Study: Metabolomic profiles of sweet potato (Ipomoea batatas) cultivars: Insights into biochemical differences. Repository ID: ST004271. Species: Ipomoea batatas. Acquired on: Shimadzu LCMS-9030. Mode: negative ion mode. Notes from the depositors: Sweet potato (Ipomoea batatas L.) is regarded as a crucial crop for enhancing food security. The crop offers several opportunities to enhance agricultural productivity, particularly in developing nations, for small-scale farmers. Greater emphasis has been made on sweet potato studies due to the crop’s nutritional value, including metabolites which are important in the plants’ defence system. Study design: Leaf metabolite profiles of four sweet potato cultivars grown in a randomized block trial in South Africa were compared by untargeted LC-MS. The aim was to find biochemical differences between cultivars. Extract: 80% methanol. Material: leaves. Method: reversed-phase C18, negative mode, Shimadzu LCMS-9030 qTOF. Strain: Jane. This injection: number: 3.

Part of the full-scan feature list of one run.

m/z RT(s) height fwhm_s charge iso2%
576.312 318 2.2e3 12 1 -
653.443 318 2.1e3 6 1 49
631.387 318 2.7e3 6 - -
253.103 319 1.5e3 8 - -
632.390 319 1.1e3 6 - -
126.905 319 2.5e3 117 - -
305.176 319 1.2e3 6 - -
595.267 321 1.1e3 6 - -
594.268 322 2.2e3 10 - -
431.184 322 1.4e3 4 - -
573.292 324 1.0e3 7 - -
354.227 324 1.2e3 4 - -
287.242 325 1.2e3 5 - -
377.195 325 1.4e3 6 - -
661.255 326 1.1e3 2 - -
450.258 329 1.3e3 5 - -
387.287 330 1.1e3 6 - -
449.255 330 4.1e3 6 - -
112.985 331 1.2e3 20 - -
469.244 331 1.1e3 10 - -
360.276 332 1.0e3 5 - -
325.202 333 1.3e3 6 - -
471.260 333 1.4e3 7 1 -
447.135 335 2.9e3 7 - -
694.339 336 1.9e3 5 - -
633.402 336 1.8e3 5 1 -
683.306 336 1.0e3 3 - -
233.155 341 2.5e3 5 - -
629.227 341 1.6e3 5 - -
717.293 341 1.3e3 10 1 -
360.276 341 1.1e3 5 - -
291.197 343 2.0e3 6 - -
631.277 345 2.1e3 6 1 -
471.260 345 1.5e3 6 - -
221.154 345 1.5e3 4 - -
587.288 346 1.6e3 7 - -
431.244 346 1.2e3 5 - -
461.232 351 2.5e3 14 1 -
531.282 353 3.3e3 5 - -
269.131 353 1.4e3 9 - -
532.287 354 1.2e3 5 - -
353.179 355 1.1e3 12 - -
315.254 355 1.8e3 6 - -
695.351 356 3.2e3 6 1 -
429.188 360 1.1e3 6 - -
549.238 361 3.0e3 7 - -
550.242 361 1.0e3 6 - -
361.200 361 3.1e3 6 - -
741.148 361 1.6e3 5 - -
393.138 361 1.0e3 6 - -
720.354 362 3.8e3 7 - -
291.197 363 2.3e3 6 1 -
493.281 363 4.1e3 6 - -
708.355 363 1.7e3 6 - -
837.415 363 2.2e3 6 - -
461.255 363 4.1e3 5 1 -
884.424 363 2.4e3 7 - -
709.323 363 1.6e3 6 1 -
494.285 364 1.5e3 5 - -
673.346 364 1.5e3 7 - -
838.417 365 1.1e3 7 - -
464.273 366 1.5e3 5 - -
627.211 366 1.9e3 6 - -
720.226 366 1.3e3 5 1 -
250.145 366 2.9e3 6 - -
575.308 366 1.5e3 6 - -
315.254 367 1.6e3 6 - -
719.223 367 2.1e3 6 - -
263.165 368 1.2e3 5 - -
144.923 369 1.3e3 25 - -
461.232 369 1.2e3 5 - -
463.247 370 1.8e3 4 - -
545.298 370 4.2e3 2 1 -
547.269 370 2.5e3 2 1 52
807.495 371 1.5e3 2 - -
857.341 372 3.4e3 17 - -
781.323 372 1.8e3 18 1 -
780.328 372 1.6e3 11 - -
721.217 372 1.7e3 2 - -
677.259 372 1.3e3 1 - -
716.262 372 1.9e3 2 3 -
723.324 372 4.1e3 2 - -
723.872 372 2.5e3 9 - -
675.783 372 1.6e3 3 - -
676.258 372 1.6e3 2 - -
789.515 372 1.4e3 3 - -
724.804 372 1.3e3 6 - -
808.488 372 1.2e3 3 - -
717.285 373 1.4e3 1 - -
677.290 373 1.2e3 4 3 -
677.164 373 1.1e3 3 - -
676.497 373 3.7e3 3 - -
397.050 373 2.7e3 2 - -
724.987 373 1.9e3 7 2 -
724.906 373 1.7e3 7 - -
416.150 373 1.3e3 6 - -
717.346 373 1.1e3 2 - -
723.612 373 4.0e3 7 - -
808.461 373 3.0e3 2 1 -
676.595 373 1.6e3 2 2 -
724.948 373 1.6e3 8 3 -
677.040 373 1.4e3 6 - -
724.675 373 1.3e3 2 1 -
726.656 373 1.3e3 6 1 -
677.006 373 1.2e3 7 - -
677.576 373 1.2e3 2 - -
718.846 373 1.1e3 2 3 -
721.763 373 4.3e3 4 - -
724.295 373 4.1e3 5 - -
807.452 373 2.4e3 10 - -
397.044 373 2.2e3 2 - -
675.915 373 2.0e3 2 - -
724.104 373 2.0e3 7 - -
676.177 373 1.8e3 3 - -
789.477 373 1.1e3 3 - -
723.134 374 4.2e3 7 - -
722.875 374 4.1e3 7 - -
722.905 374 3.4e3 7 - -
724.455 374 2.0e3 6 - -
743.346 374 2.0e3 16 - -
718.103 374 1.7e3 6 2 -
715.758 374 1.4e3 3 3 -
717.313 374 1.1e3 2 2 -
788.354 374 1.1e3 15 - -
677.242 374 1.7e3 3 - -
718.456 374 1.2e3 1 - -
721.643 374 4.1e3 14 - -
723.508 374 3.8e3 4 2 -
678.370 374 3.7e3 14 1 -
723.832 374 3.5e3 8 2 -
723.697 374 3.3e3 14 2 -
461.152 374 2.2e3 6 - -
676.197 374 1.8e3 3 2 -
792.363 374 1.3e3 17 - -
719.291 374 1.3e3 2 - -
716.216 374 1.3e3 3 - -
725.072 374 1.1e3 5 - -
718.171 374 1.1e3 3 3 -
677.070 374 1.9e3 1 - -
676.244 374 1.7e3 2 - -
725.537 374 1.5e3 7 2 -
713.112 374 1.3e3 2 2 -
711.637 374 1.2e3 2 - -
675.901 374 1.1e3 3 3 -
717.971 374 1.1e3 3 - -
808.471 375 2.6e3 3 - -
676.137 375 2.1e3 1 - -
723.908 375 2.0e3 14 - -
677.129 375 1.2e3 3 - -
715.533 375 1.1e3 6 - -
724.037 375 1.8e3 11 2 -
740.363 375 1.6e3 13 - -
717.184 375 1.3e3 1 - -
724.646 375 1.3e3 8 - -
718.443 375 1.2e3 3 - -
719.122 375 1.2e3 1 - -
724.865 375 2.3e3 8 - -
724.132 375 1.7e3 8 - -
676.306 375 1.3e3 2 - -
721.138 375 1.3e3 3 - -
718.058 375 1.3e3 3 - -
715.515 375 1.1e3 2 - -
718.256 375 1.1e3 2 3 -
723.313 375 4.0e3 4 - -
397.043 375 2.5e3 3 - -
725.325 375 1.3e3 7 2 -
721.157 375 1.3e3 3 - -
721.064 375 1.1e3 2 - -
713.498 375 2.7e3 4 - -
724.489 375 2.5e3 7 - -
676.027 375 1.4e3 3 - -
726.373 375 1.4e3 8 - -
724.738 375 1.3e3 7 - -
717.824 375 1.2e3 1 2 -
715.688 375 1.1e3 3 - -
676.944 375 1.1e3 10 - -
724.521 376 3.1e3 3 - -
675.652 376 2.6e3 3 - -
716.344 376 2.3e3 14 - -
721.221 376 2.0e3 2 - -
724.699 376 1.6e3 6 - -
713.253 376 1.1e3 1 - -
715.791 376 1.1e3 3 - -
725.129 376 1.1e3 7 - -
676.640 376 1.4e3 2 2 -
725.572 376 1.3e3 4 - -
717.918 376 1.1e3 5 - -
716.065 376 1.1e3 5 - -
809.247 376 1.1e3 2 - -
713.096 376 1.3e3 1 - -
675.932 376 1.3e3 4 - -
676.163 376 1.2e3 1 - -
715.490 376 1.2e3 6 - -
676.279 376 1.1e3 3 3 -
765.393 376 2.7e3 16 1 -
758.347 376 1.8e3 16 - -
725.104 376 1.2e3 5 - -
675.642 377 2.3e3 2 - -
676.550 377 1.5e3 1 - -
744.349 377 1.0e3 8 - -
723.761 377 2.0e3 2 - -
718.160 377 1.0e3 3 - -
712.143 377 1.4e3 1 1 -
983.562 377 1.3e3 6 - -
794.437 377 1.0e3 2 - -
793.429 377 1.2e3 3 - -
676.590 377 1.1e3 2 - -
721.251 378 2.2e3 3 - -
703.227 378 1.4e3 4 1 -
715.751 378 1.3e3 1 - -
712.515 378 1.8e3 2 - -
793.454 378 1.4e3 4 - -
718.397 378 1.1e3 2 - -
775.345 378 1.6e3 17 - -
687.338 378 1.1e3 3 - -
808.467 378 2.7e3 3 - -
721.151 378 1.5e3 2 - -
841.325 378 1.8e3 21 - -
545.298 378 1.7e3 3 1 -
715.892 378 1.0e3 1 - -
675.198 379 1.4e3 4 - -
723.761 379 2.8e3 2 - -
651.363 379 1.1e3 4 - -
779.325 379 3.9e3 18 - -
783.313 379 1.4e3 3 - -
858.345 379 1.4e3 18 - -
675.233 379 3.2e3 2 - -
796.303 380 2.0e3 17 - -
675.248 380 2.1e3 3 - -
719.350 380 1.1e3 4 - -
712.493 380 3.2e3 3 - -
677.159 380 1.7e3 2 - -
726.574 380 1.6e3 2 - -
725.033 380 1.6e3 7 - -
675.603 380 1.1e3 6 3 -
724.164 380 2.8e3 5 - -
811.324 380 1.7e3 16 - -
807.607 380 1.3e3 4 - -
712.186 380 1.2e3 3 - -
677.533 380 1.2e3 3 - -
717.791 380 1.0e3 2 2 -
717.632 380 1.5e3 2 - -
724.611 380 1.4e3 4 - -
675.273 381 2.9e3 1 2 -
724.072 381 2.4e3 4 - -
675.642 381 2.3e3 4 - -
722.460 381 1.9e3 5 - -
724.771 381 1.5e3 4 - -
715.987 381 1.3e3 2 - -
718.506 381 1.3e3 2 - -
711.599 381 1.2e3 2 1 -
721.674 381 4.2e3 5 - -
722.935 381 3.2e3 4 - -
723.971 381 3.0e3 2 - -
724.295 381 2.6e3 6 - -
711.481 381 2.5e3 6 - -
778.290 381 1.6e3 17 - -
675.621 381 1.5e3 2 2 -
444.145 381 1.2e3 4 - -
718.017 381 1.1e3 2 - -
716.524 381 1.1e3 3 3 -
277.158 381 1.5e3 5 - -
677.185 381 1.4e3 1 - -
716.571 381 1.1e3 2 - -
715.018 381 1.1e3 3 - -
397.043 381 2.7e3 3 - -
721.213 381 1.7e3 5 - -
725.456 381 1.4e3 14 - -
676.741 381 1.3e3 2 - -
675.806 381 1.1e3 3 2 -
676.083 381 1.1e3 1 - -
723.793 382 4.0e3 5 - -
806.323 382 2.9e3 16 - -
676.249 382 2.1e3 3 1 -
676.556 382 1.7e3 4 - -
677.130 382 1.5e3 3 - -
715.907 382 1.3e3 3 - -
717.503 382 1.3e3 2 - -
717.340 382 1.3e3 2 - -
717.956 382 1.0e3 3 - -
724.575 382 1.7e3 5 - -
809.437 382 1.2e3 3 - -
724.648 382 1.1e3 2 - -
676.520 382 3.1e3 2 - -
711.519 382 2.1e3 13 - -
724.522 382 1.9e3 8 - -
564.257 382 1.6e3 10 - -
676.275 382 1.3e3 4 - -
718.133 382 1.1e3 5 - -
675.260 382 2.7e3 1 - -
721.183 382 1.7e3 3 - -
724.947 382 1.6e3 7 - -
712.478 383 2.1e3 4 - -
774.286 383 1.7e3 15 - -
718.351 383 1.6e3 2 - -
711.465 383 1.4e3 2 - -
675.586 383 1.8e3 2 2 -
789.476 383 1.1e3 3 - -
676.236 383 2.1e3 1 - -
713.465 383 2.0e3 4 - -
724.831 383 1.4e3 5 - -
758.283 383 1.2e3 16 - -
676.171 383 1.0e3 3 - -
808.450 383 2.7e3 4 1 -
791.302 383 2.5e3 17 - -
787.350 383 2.3e3 16 - -
717.943 383 1.3e3 2 - -
675.304 383 1.4e3 3 - -
677.162 383 1.3e3 2 3 -
591.259 384 1.7e3 8 1 -
808.510 384 1.2e3 4 - -
675.840 384 1.1e3 2 - -
676.536 384 2.8e3 1 - -
808.486 384 2.8e3 5 - -
723.537 384 3.6e3 2 - -
724.130 384 2.1e3 2 - -
675.266 384 1.6e3 1 - -
723.767 384 1.6e3 3 - -
676.977 384 1.3e3 1 - -
793.472 384 1.0e3 4 1 -
721.234 384 1.5e3 1 - -
716.246 384 1.2e3 1 - -
551.254 385 2.9e3 5 - -
676.496 385 1.8e3 3 - -
807.479 385 2.7e3 2 - -
676.285 385 1.2e3 1 1 -
675.529 385 3.7e3 2 - -
724.269 385 1.8e3 3 - -
779.285 385 1.8e3 18 - -
577.257 385 1.5e3 12 - -
809.453 385 1.2e3 2 - -
792.305 385 1.1e3 16 - -
847.312 385 1.1e3 2 - -
734.241 385 4.0e3 6 1 -
807.491 385 2.9e3 8 - -
714.481 385 1.1e3 2 - -
723.510 386 3.8e3 3 - -
675.665 386 1.1e3 1 - -
712.495 386 1.3e3 2 - -
783.316 386 1.1e3 3 - -
721.676 386 1.6e3 1 - -
780.328 386 1.4e3 9 - -
770.283 386 1.1e3 6 - -
783.230 386 2.4e3 6 - -
675.222 386 1.3e3 2 - -
529.293 387 3.5e3 7 1 -
941.519 387 2.8e3 3 - -
627.213 387 2.1e3 4 1 -
337.143 387 1.9e3 2 - -
527.433 387 1.1e3 2 - -
574.189 387 1.1e3 5 - -
723.748 387 1.8e3 1 - -
722.250 387 1.6e3 2 - -
784.233 387 1.4e3 6 - -
651.362 387 1.2e3 6 - -
567.259 387 1.0e3 8 - -
721.553 388 4.2e3 2 - -
721.638 388 1.7e3 2 - -
722.599 388 1.7e3 3 - -
301.166 388 1.4e3 2 - -
675.492 388 1.3e3 2 - -
663.263 388 1.0e3 4 - -
942.522 388 1.6e3 3 - -
721.953 388 1.4e3 1 3 -
722.171 388 1.0e3 3 - -
643.244 388 1.1e3 2 - -
277.154 388 2.7e3 1 - -
722.633 388 1.3e3 3 - -
721.645 389 1.4e3 3 - -
722.021 389 1.4e3 3 - -
550.877 389 1.6e3 1 - -
557.058 389 1.3e3 1 - -
552.409 389 1.2e3 6 - -
560.642 389 4.0e3 6 3 -
561.517 389 2.9e3 6 3 -
562.112 389 1.7e3 5 - -
556.036 389 1.2e3 3 - -
561.752 389 1.1e3 6 - -
555.609 389 1.1e3 1 - -
603.340 390 3.1e3 10 - -
779.465 390 2.9e3 6 1 -
721.496 390 2.4e3 4 - -
562.037 390 2.4e3 7 - -
561.947 390 2.2e3 7 - -
550.035 390 1.5e3 1 - -
557.218 390 1.3e3 3 2 -
549.980 390 1.1e3 3 - -
551.958 390 1.1e3 2 - -
561.976 390 2.9e3 6 1 -
627.301 390 2.3e3 10 1 -
560.693 390 2.3e3 5 - -
550.447 390 2.3e3 2 - -
562.951 390 2.1e3 6 1 -
551.388 390 1.4e3 2 2 -
549.939 390 1.1e3 2 - -
550.994 390 1.1e3 5 - -
560.754 390 3.7e3 6 2 -
117.928 390 1.3e3 12 - -
562.850 390 1.2e3 4 - -
550.113 390 1.2e3 4 - -
